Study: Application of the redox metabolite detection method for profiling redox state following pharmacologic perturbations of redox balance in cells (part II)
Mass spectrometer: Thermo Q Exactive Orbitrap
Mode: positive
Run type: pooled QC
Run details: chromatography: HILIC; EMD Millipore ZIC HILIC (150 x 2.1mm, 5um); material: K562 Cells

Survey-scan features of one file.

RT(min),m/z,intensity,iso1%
18.96,70.753,1.1e5,-
18.96,80.084,8.4e4,-
18.96,72.757,8.2e4,-
18.99,466.855,9.4e5,-
18.99,528.855,8.8e5,-
18.99,634.818,8.7e5,-
18.99,707.810,8.6e5,-
18.99,561.828,8.6e5,-
18.99,212.935,8.2e5,-
18.99,769.810,7.5e5,-
18.99,128.960,7.2e5,-
18.99,603.819,7.2e5,-
18.99,643.837,7.2e5,-
18.99,398.884,6.7e5,-
18.99,687.800,5.8e5,-
18.99,727.819,5.8e5,-
18.99,667.792,5.3e5,-
18.99,234.908,5.2e5,-
18.99,954.683,5.1e5,-
18.99,875.773,4.6e5,-
18.99,740.783,4.2e5,-
18.99,855.765,4.2e5,-
18.99,910.719,4.1e5,-
18.99,917.764,4.1e5,-
18.99,824.764,4.0e5,-
18.99,610.864,3.9e5,-
18.99,811.801,3.9e5,-
18.99,274.897,3.8e5,-
18.99,590.855,3.6e5,-
18.99,711.754,3.5e5,-
18.99,853.791,3.3e5,-
18.99,340.860,3.2e5,-
18.99,404.886,2.6e5,-
18.99,990.755,2.5e5,-
18.99,686.329,2.3e5,-
18.99,773.754,2.1e5,-
18.99,795.736,1.8e5,-
18.99,582.338,1.7e5,-
18.99,119.085,1.7e5,-
18.99,792.294,1.6e5,-
18.99,753.745,1.6e5,-
18.99,520.339,1.6e5,-
18.99,562.329,1.3e5,-
18.99,73.195,1.1e5,-
18.99,75.199,1.1e5,-
19.03,897.754,4.2e5,-
19.03,848.718,3.6e5,-
19.03,128.962,3.3e5,-
19.03,371.881,3.0e5,-
19.03,815.746,2.8e5,-
19.03,447.347,2.7e5,-
19.03,307.895,2.4e5,-
19.03,426.868,2.4e5,-
19.03,633.848,2.1e5,-
19.03,602.347,1.8e5,-
19.03,765.739,1.6e5,-
19.03,542.321,1.6e5,-
19.03,374.857,1.5e5,-
19.03,296.051,1.4e5,-
19.03,235.080,1.2e5,-
19.06,128.964,2.4e5,-
19.06,465.885,2.3e5,-
19.06,436.356,2.0e5,-
19.06,908.747,1.4e5,-
19.06,527.885,1.3e5,-
19.10,919.737,1.2e5,-
19.10,128.965,1.1e5,-
19.10,708.811,1.0e5,-
19.10,378.878,1.0e5,-
19.10,965.673,5.5e4,-
19.13,166.975,3.2e5,-
19.13,128.962,2.3e5,-
19.13,202.921,1.8e5,-
19.13,707.262,1.8e5,-
19.13,286.927,1.7e5,-
19.13,268.893,1.4e5,-
19.13,266.896,9.8e4,-
19.13,444.850,8.8e4,-
19.13,312.907,8.3e4,-
19.13,236.072,6.1e4,-
19.17,729.244,3.6e5,-
19.17,678.769,1.7e5,-
19.17,795.737,8.3e4,-
19.17,186.944,7.5e4,-
19.17,162.953,7.1e4,-
19.17,292.907,6.5e4,-
19.17,376.117,6.5e4,-
19.21,365.126,1.4e5,32
19.21,686.283,1.1e5,-
19.21,142.948,9.5e4,-
19.21,939.746,9.4e4,-
19.21,98.984,5.6e4,-
19.21,753.745,5.5e4,-
19.24,164.930,1.4e5,-
19.24,162.929,1.0e5,-
19.24,261.120,9.6e4,-
19.24,730.247,9.5e4,-
19.24,177.091,5.6e4,-
19.24,332.868,5.0e4,-
19.28,685.280,3.9e5,-
19.28,582.272,1.9e5,-
19.28,343.645,1.8e5,-
19.28,837.727,8.8e4,-
19.28,206.943,7.7e4,-
19.28,708.264,5.3e4,-
19.28,169.133,5.3e4,-
19.31,531.815,5.1e4,-
19.39,340.267,5.1e4,-
19.42,129.138,8.4e5,-
19.42,343.144,6.4e5,-
19.42,356.855,4.3e5,-
19.42,396.848,4.3e5,-
19.42,462.820,2.8e5,-
19.42,568.784,2.2e5,-
19.42,502.812,1.6e5,-
19.42,89.107,1.1e5,-
19.42,418.856,1.0e5,-
19.42,147.162,7.0e4,-
19.42,146.159,5.1e4,-
19.46,250.891,1.0e6,-
19.46,290.884,7.7e5,-
19.46,184.920,4.8e5,-
19.46,412.822,2.5e5,-
19.46,334.873,1.5e5,-
19.46,84.911,9.0e4,-
19.46,224.912,7.3e4,-
19.46,252.889,6.9e4,-
19.46,102.055,4.8e4,-
19.50,266.865,8.8e5,-
19.50,306.857,5.8e5,-
19.50,146.925,2.8e5,-
19.50,388.803,2.8e5,-
19.50,350.847,1.2e5,-
19.50,284.196,6.6e4,-
19.50,123.040,4.8e4,-
19.50,145.931,4.7e4,-
19.53,200.894,6.3e5,-
19.53,322.831,4.9e5,-
19.53,404.777,2.1e5,-
19.53,444.770,1.3e5,-
19.53,366.821,1.2e5,-
19.53,460.744,1.1e5,-
19.53,466.777,9.5e4,-
19.53,324.829,8.7e4,-
19.53,202.892,6.4e4,-
19.53,156.945,5.6e4,-
19.53,648.654,5.3e4,-
19.53,238.891,5.2e4,-
19.53,152.128,5.0e4,-
19.57,282.839,9.0e5,-
19.57,78.956,5.2e5,-
19.57,338.805,4.5e5,-
19.57,420.751,2.5e5,-
19.57,284.837,2.1e5,-
19.57,382.795,2.0e5,-
19.57,542.689,1.4e5,-
19.57,340.803,1.3e5,-
19.57,476.718,1.3e5,-
19.57,520.708,1.1e5,-
19.57,482.751,9.5e4,-
19.57,582.707,8.9e4,-
19.57,422.749,8.7e4,-
19.57,544.752,8.5e4,-
19.57,682.662,7.0e4,-
19.57,344.839,6.6e4,-
19.57,384.793,6.5e4,-
19.61,558.663,1.2e5,-
19.61,161.904,9.2e4,-
19.61,644.708,6.9e4,-
19.61,606.752,6.5e4,-
19.61,160.894,6.3e4,-
19.61,444.795,5.6e4,-
19.61,782.618,5.6e4,-
19.61,160.895,5.5e4,-
19.61,160.908,5.0e4,-
19.64,400.767,1.4e5,-
19.64,500.723,9.6e4,-
19.64,302.809,7.0e4,-
19.64,723.236,6.7e4,-
19.64,620.663,5.9e4,-
19.64,262.855,5.7e4,-
19.64,882.572,5.1e4,-
19.64,538.162,5.0e4,-
19.64,164.897,5.0e4,-
19.64,162.905,4.8e4,-
19.68,354.779,7.7e5,-
19.68,243.980,5.0e5,-
19.68,398.769,4.5e5,-
19.68,436.725,3.7e5,-
19.68,218.865,2.8e5,-
19.68,260.857,2.6e5,-
19.68,498.726,2.1e5,-
19.68,536.682,2.1e5,-
19.68,360.813,2.0e5,-
19.68,560.725,2.0e5,-
19.68,460.769,2.0e5,-
19.68,622.725,1.8e5,-
19.68,574.637,1.7e5,-
19.68,660.681,1.5e5,-
19.68,438.723,1.5e5,-
19.68,798.593,1.5e5,-
19.68,492.691,1.5e5,-
19.68,698.636,1.4e5,-
19.68,176.864,1.3e5,-
19.68,598.681,1.3e5,-
19.68,538.680,9.8e4,-
19.68,576.635,9.6e4,-
19.68,494.690,9.3e4,-
19.68,800.591,8.5e4,-
19.68,700.636,8.1e4,-
19.68,462.768,8.0e4,-
19.68,380.783,7.9e4,-
19.68,836.547,7.7e4,-
19.68,600.679,7.7e4,-
19.68,662.680,7.5e4,-
19.68,674.590,7.1e4,-
19.68,738.591,6.9e4,-
19.68,545.667,5.8e4,-
19.68,421.173,5.8e4,-
19.68,762.635,5.7e4,-
19.68,738.623,4.9e4,-
19.71,332.161,6.0e5,18
19.71,138.919,4.2e5,-
19.71,356.777,2.4e5,-
19.71,438.787,1.6e5,-
19.71,592.609,1.4e5,-
19.71,654.609,1.3e5,-
19.71,636.637,1.2e5,-
19.71,760.636,1.1e5,-
19.71,212.851,1.1e5,-
19.71,736.593,1.0e5,-
19.71,562.724,8.6e4,-
19.71,738.654,8.2e4,-
19.71,362.811,7.0e4,-
19.71,818.566,7.0e4,-
19.71,624.724,6.8e4,-
19.71,440.786,6.7e4,-
19.71,898.548,6.5e4,-
19.71,456.695,6.5e4,-
19.71,178.865,6.5e4,-
19.71,838.545,5.9e4,-
19.71,94.926,5.8e4,-
19.71,280.827,5.7e4,-
19.71,250.807,5.3e4,-
19.71,588.689,5.0e4,-
19.71,717.611,4.8e4,-
19.71,200.921,4.7e4,-
19.75,96.928,1.1e6,-
19.75,414.743,9.9e5,5
19.75,476.743,6.5e5,-
19.75,180.871,5.8e5,-
19.75,372.751,5.6e5,-
19.75,278.829,5.5e5,-
19.75,576.699,4.8e5,9
19.75,452.699,4.5e5,-
19.75,638.699,4.0e5,-
19.75,338.831,3.4e5,-
19.75,614.655,3.3e5,-
19.75,176.883,2.6e5,-
19.75,478.741,2.6e5,-
19.75,318.783,2.3e5,-
19.75,454.697,2.2e5,-
19.75,640.698,2.2e5,-
19.75,714.610,2.0e5,-
19.75,590.610,1.8e5,-
19.75,616.653,1.7e5,-
19.75,277.094,1.7e5,-
19.75,652.611,1.6e5,-
19.75,538.744,1.4e5,-
19.75,510.664,1.2e5,-
19.75,374.749,1.1e5,-
19.75,340.829,9.0e4,-
19.75,876.568,8.7e4,-
19.75,140.917,8.4e4,-
19.75,418.739,8.2e4,-
19.75,690.566,7.7e4,-
19.75,540.742,6.8e4,-
19.75,198.899,6.7e4,-
19.75,176.813,6.7e4,-
19.75,680.653,6.6e4,-
19.75,657.645,6.3e4,-
19.75,332.788,6.1e4,-
19.75,618.653,6.0e4,-
19.75,900.547,5.9e4,-
19.75,288.006,5.7e4,-
19.75,178.867,5.6e4,-
19.75,780.609,5.5e4,-
19.75,607.667,5.5e4,-
19.75,580.697,5.2e4,-
19.75,688.644,5.2e4,-
19.75,954.476,4.9e4,-
19.75,740.653,4.7e4,-
19.75,642.696,4.7e4,-
19.79,514.699,4.7e5,13
19.79,676.654,3.2e5,18
19.79,552.656,2.8e5,18
19.79,776.610,2.1e5,21
19.79,814.568,1.9e5,24
19.79,752.566,1.6e5,-
19.79,508.666,1.5e5,-
19.79,250.843,1.1e5,-
19.79,754.564,1.1e5,-
19.79,854.521,7.9e4,-
19.79,236.837,7.9e4,-
19.79,336.810,7.8e4,-
19.79,790.521,6.8e4,-
19.79,534.676,6.7e4,-
19.79,646.654,6.4e4,-
19.79,765.586,6.3e4,-
19.79,174.896,6.0e4,-
19.79,692.563,5.6e4,-
19.79,180.877,5.5e4,-
19.79,480.740,5.4e4,-
19.79,418.755,5.4e4,-
19.79,774.547,5.1e4,-
19.79,98.926,5.0e4,-
19.79,364.963,4.9e4,-
19.82,198.923,2.3e5,-
19.82,716.609,1.4e5,-
19.82,254.864,1.2e5,-
19.82,194.877,1.2e5,-
19.82,172.919,1.2e5,-
19.82,914.524,1.1e5,-
19.82,852.523,1.1e5,-
19.82,696.632,7.4e4,-
19.82,245.978,6.9e4,-
19.82,518.696,6.7e4,-
19.82,718.609,6.6e4,-
19.82,615.654,5.9e4,-
19.82,715.610,5.7e4,-
19.82,952.478,5.6e4,-
19.82,734.588,5.0e4,-
19.82,656.645,4.7e4,-
19.86,746.609,6.8e4,-
19.86,916.523,6.7e4,-
19.86,533.678,5.5e4,-
19.90,222.108,7.9e4,-
19.97,757.600,6.2e4,-
19.97,665.631,5.3e4,-
19.97,699.635,5.1e4,-
20.00,232.040,1.6e5,-
20.08,558.663,8.2e4,-
20.08,520.707,5.9e4,-
20.11,420.751,1.5e5,-
20.11,454.726,4.8e4,-
20.11,620.662,4.7e4,-
20.15,542.690,7.1e4,-
20.15,340.804,6.1e4,-
20.15,460.744,6.0e4,-
20.15,544.752,5.6e4,-
20.19,338.805,2.3e5,-
20.19,376.802,5.9e4,-
20.19,372.780,5.1e4,-
20.22,282.839,4.3e5,-
20.22,404.777,1.1e5,-
20.22,320.836,5.9e4,-
20.22,356.806,5.5e4,-
20.22,526.716,4.8e4,-
20.26,129.138,7.2e5,-
20.26,200.894,1.8e5,-
20.26,322.831,1.7e5,-
20.26,234.869,9.3e4,-
20.26,284.837,9.2e4,-
20.26,238.891,9.0e4,-
20.26,709.934,8.1e4,-
20.26,196.878,7.2e4,-
20.26,316.814,6.4e4,-
20.26,212.912,6.3e4,-
20.26,360.829,5.7e4,-
20.26,234.833,5.7e4,-
20.26,444.770,4.7e4,-
20.30,304.862,4.7e4,-
20.33,266.865,2.4e5,-
20.33,388.803,6.9e4,-
20.37,306.857,1.2e5,-
20.37,300.840,8.0e4,-
20.37,222.917,6.7e4,-
20.37,218.859,5.8e4,-
20.41,234.922,6.5e4,-
20.44,144.927,1.0e6,-
20.44,146.925,9.4e4,-
20.48,129.138,6.7e5,-
20.48,250.891,1.5e5,-
20.48,196.938,9.2e4,-
20.52,621.317,5.2e4,-
20.77,139.018,4.8e4,-
20.88,119.085,1.2e5,-
